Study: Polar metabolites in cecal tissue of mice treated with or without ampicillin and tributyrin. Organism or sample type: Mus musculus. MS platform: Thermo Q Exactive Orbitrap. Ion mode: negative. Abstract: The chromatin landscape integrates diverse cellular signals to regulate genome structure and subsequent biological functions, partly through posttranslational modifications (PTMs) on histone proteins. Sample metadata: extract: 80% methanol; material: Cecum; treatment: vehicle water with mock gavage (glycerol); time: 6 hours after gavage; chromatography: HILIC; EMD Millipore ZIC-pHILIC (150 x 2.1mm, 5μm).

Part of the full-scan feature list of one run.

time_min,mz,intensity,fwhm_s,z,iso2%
2.30,670.483,1.7e5,11,-,-
2.30,841.578,1.4e5,20,-,-
2.30,455.265,1.0e5,12,-,-
2.30,688.492,9.2e4,9,-,-
2.33,269.139,3.7e5,11,1,-
2.33,213.186,1.8e5,12,-,-
2.33,59.014,1.8e5,20,-,-
2.33,377.070,1.8e5,11,-,-
2.33,223.170,1.7e5,9,-,-
2.33,267.197,1.3e5,20,-,-
2.33,211.046,1.1e5,11,-,-
2.33,272.169,7.7e4,9,-,-
2.33,236.105,5.8e4,7,-,-
2.33,233.432,5.8e4,9,-,-
2.33,287.223,5.6e4,9,-,-
2.33,816.576,4.5e5,21,1,-
2.33,848.545,4.1e5,19,1,-
2.33,527.269,3.5e5,25,-,-
2.33,466.227,3.2e5,14,-,-
2.33,817.544,3.2e5,30,-,-
2.33,557.288,2.5e5,12,-,-
2.33,758.569,1.6e5,23,-,-
2.33,479.265,1.1e5,12,-,-
2.36,274.112,2.1e5,9,-,-
2.36,257.176,1.6e5,12,-,-
2.36,239.165,1.5e5,12,-,-
2.36,241.039,8.8e4,11,-,-
2.36,229.127,6.3e4,11,-,-
2.36,426.195,5.8e4,12,-,-
2.36,299.201,4.9e4,12,-,-
2.36,697.480,4.0e5,28,1,-
2.36,495.369,3.1e5,21,-,-
2.36,760.551,1.1e5,14,-,-
2.36,441.337,1.1e5,20,-,-
2.36,674.484,1.1e5,18,-,-
2.36,471.260,7.8e4,7,-,-
2.36,523.310,7.4e4,7,-,-
2.36,645.451,6.6e4,12,-,-
2.39,179.071,2.1e5,11,-,-
2.39,241.181,1.8e5,14,-,-
2.39,209.118,6.9e4,36,-,-
2.39,847.591,5.4e5,32,-,-
2.39,789.584,2.1e5,32,-,-
2.39,695.464,1.6e5,23,-,-
2.39,512.308,1.5e5,14,-,-
2.39,815.563,1.5e5,20,-,-
2.39,529.258,9.8e4,7,-,-
2.39,784.586,7.4e4,7,-,-
2.42,197.155,1.3e5,12,-,-
2.42,258.153,1.2e5,9,-,-
2.42,265.181,1.0e5,16,-,-
2.42,216.070,7.5e4,7,-,-
2.42,226.181,7.2e4,11,-,-
2.42,305.106,6.0e4,27,-,-
2.42,243.160,5.3e4,9,-,-
2.42,250.075,5.0e4,7,-,-
2.42,699.493,2.5e5,29,-,-
2.42,790.597,2.4e5,18,-,-
2.42,762.566,1.3e5,12,-,-
2.42,568.267,1.2e5,23,-,-
2.42,544.268,9.8e4,9,-,-
2.45,185.155,4.4e5,12,1,-
2.45,279.196,4.1e5,11,1,-
2.45,195.139,1.8e5,9,-,-
2.45,99.045,1.2e5,23,-,-
2.45,237.150,9.2e4,20,-,-
2.45,249.149,8.6e4,11,-,-
2.45,215.165,8.5e4,9,-,-
2.45,165.056,6.4e4,18,-,-
2.45,248.145,5.7e4,9,-,-
2.45,113.061,5.4e4,25,-,-
2.45,183.139,5.4e4,16,-,-
2.45,863.560,3.1e5,20,-,-
2.45,455.175,2.2e5,13,-,-
2.45,442.190,1.6e5,18,-,-
2.45,726.511,1.2e5,18,-,-
2.45,518.321,6.9e4,16,-,-
2.45,830.497,6.9e4,7,-,-
2.45,846.522,5.8e4,7,-,-
2.45,701.506,5.6e4,7,-,-
2.48,244.138,2.5e5,11,1,-
2.48,314.119,2.2e5,21,2,-
2.48,272.231,1.5e5,14,-,-
2.48,61.008,1.1e5,11,-,-
2.48,227.165,7.5e4,13,-,-
2.48,263.165,7.2e4,14,-,-
2.48,168.067,6.9e4,34,-,-
2.48,359.223,5.7e4,16,-,-
2.48,193.123,5.4e4,9,-,-
2.48,412.180,5.4e4,9,-,-
2.48,457.333,5.4e5,14,-,-
2.48,832.509,3.4e5,16,-,-
2.48,871.533,2.9e5,16,1,-
2.48,495.279,2.0e5,13,-,-
2.48,779.563,1.8e5,21,-,-
2.48,847.534,1.6e5,18,-,-
2.48,864.574,1.3e5,20,1,-
2.48,854.500,8.1e4,9,-,-
2.48,591.323,8.0e4,7,-,-
2.48,687.461,7.0e4,14,-,-
2.48,555.336,6.8e4,11,-,-
2.51,213.150,1.5e5,16,-,-
2.51,260.096,1.4e5,11,-,-
2.51,212.111,8.2e4,9,-,-
2.51,335.223,7.6e4,23,-,-
2.51,360.149,7.6e4,11,-,-
2.51,114.936,7.3e4,18,-,-
2.51,229.144,6.6e4,11,-,-
2.51,203.111,6.1e4,11,-,-
2.51,227.093,5.3e4,18,-,-
2.51,213.161,5.1e4,7,-,-
2.51,808.513,4.4e5,20,1,-
2.51,831.503,3.5e5,20,-,-
2.51,806.499,1.7e5,16,-,-
2.51,464.321,1.7e5,13,-,-
2.51,479.161,1.0e5,14,-,-
2.51,869.519,9.9e4,14,-,-
2.51,703.456,8.4e4,14,-,-
2.51,537.308,6.8e4,12,-,-
2.51,583.295,6.7e4,16,-,-
2.51,842.587,6.6e4,7,-,-
2.54,91.030,2.8e5,34,-,-
2.54,121.052,2.4e5,13,-,-
2.54,133.052,2.3e5,13,-,-
2.54,130.041,2.0e5,18,-,-
2.54,147.068,2.0e5,13,-,-
2.54,157.052,1.7e5,7,-,-
2.54,118.041,1.7e5,27,-,-
2.54,186.078,1.6e5,7,-,-
2.54,131.036,1.5e5,13,-,-
2.54,148.052,1.4e5,21,-,-
2.54,138.067,1.4e5,11,-,-
2.54,96.057,1.3e5,16,-,-
2.54,163.063,1.3e5,9,-,-
2.54,136.052,1.3e5,43,-,-
2.54,108.057,1.2e5,13,-,-
2.54,122.036,1.0e5,20,-,-
2.54,81.046,8.5e4,14,-,-
2.54,134.072,8.3e4,21,-,-
2.54,144.057,8.3e4,13,-,-
2.54,61.997,7.0e4,30,-,-
2.54,108.020,7.0e4,20,-,-
2.54,294.104,6.7e4,16,-,-
2.54,90.010,6.4e4,20,-,-
2.54,257.187,5.1e4,13,-,-
2.54,149.047,4.9e4,16,-,-
2.54,791.561,1.4e5,21,-,-
2.54,449.276,1.2e5,16,-,-
2.54,539.268,9.5e4,27,-,-
2.54,849.605,9.1e4,25,-,-
2.54,569.370,6.3e4,7,-,-
2.57,253.144,3.0e5,21,1,-
2.57,107.025,1.3e5,28,-,-
2.57,319.191,1.1e5,16,-,-
2.57,249.032,9.1e4,9,-,-
2.57,93.010,7.7e4,41,-,-
2.57,184.080,7.5e4,7,-,-
2.57,182.064,7.3e4,7,-,-
2.57,387.025,7.2e4,13,-,-
2.57,201.150,6.6e4,9,-,-
2.57,297.153,6.2e4,7,-,-
2.57,84.029,5.9e4,30,-,-
2.57,467.280,4.7e5,16,1,-
2.57,784.514,3.0e5,18,1,-
2.57,807.503,2.9e5,16,-,-
2.57,538.321,2.1e5,18,-,-
2.57,694.431,1.4e5,20,-,-
2.57,439.285,1.3e5,20,-,-
2.57,782.499,1.2e5,21,1,-
2.57,855.658,1.1e5,18,-,-
2.57,488.269,8.0e4,9,-,-
2.57,634.373,6.9e4,9,-,-
2.57,520.282,6.7e4,13,-,-
2.57,484.238,5.7e4,9,-,-
2.57,842.522,5.2e4,9,-,-
2.60,173.118,2.8e5,9,-,-
2.60,215.129,2.4e5,9,-,-
2.60,169.123,1.3e5,13,-,-
2.60,300.122,5.5e4,18,-,-
2.60,257.212,5.2e4,16,-,-
2.60,501.305,4.4e5,18,1,-
2.60,760.514,2.5e5,20,-,-
2.60,758.499,1.4e5,20,-,-
2.60,850.523,1.2e5,16,1,-
2.60,511.364,8.5e4,25,-,-
2.63,313.238,3.8e5,23,1,-
2.63,73.010,1.9e5,9,-,-
2.63,393.228,8.7e4,16,-,-
2.63,87.045,8.6e4,83,-,-
2.63,183.005,7.0e4,13,-,-
2.63,253.181,6.0e4,11,-,-
2.63,209.095,5.4e4,9,-,-
2.63,347.223,5.0e4,20,-,-
2.63,569.316,2.4e5,20,1,-
2.63,481.354,2.3e5,27,-,-
2.63,517.299,2.2e5,16,-,-
2.63,849.512,9.1e4,11,-,-
2.63,662.440,7.4e4,9,-,-
2.63,621.400,5.9e4,13,-,-
2.66,315.254,3.6e5,18,1,-
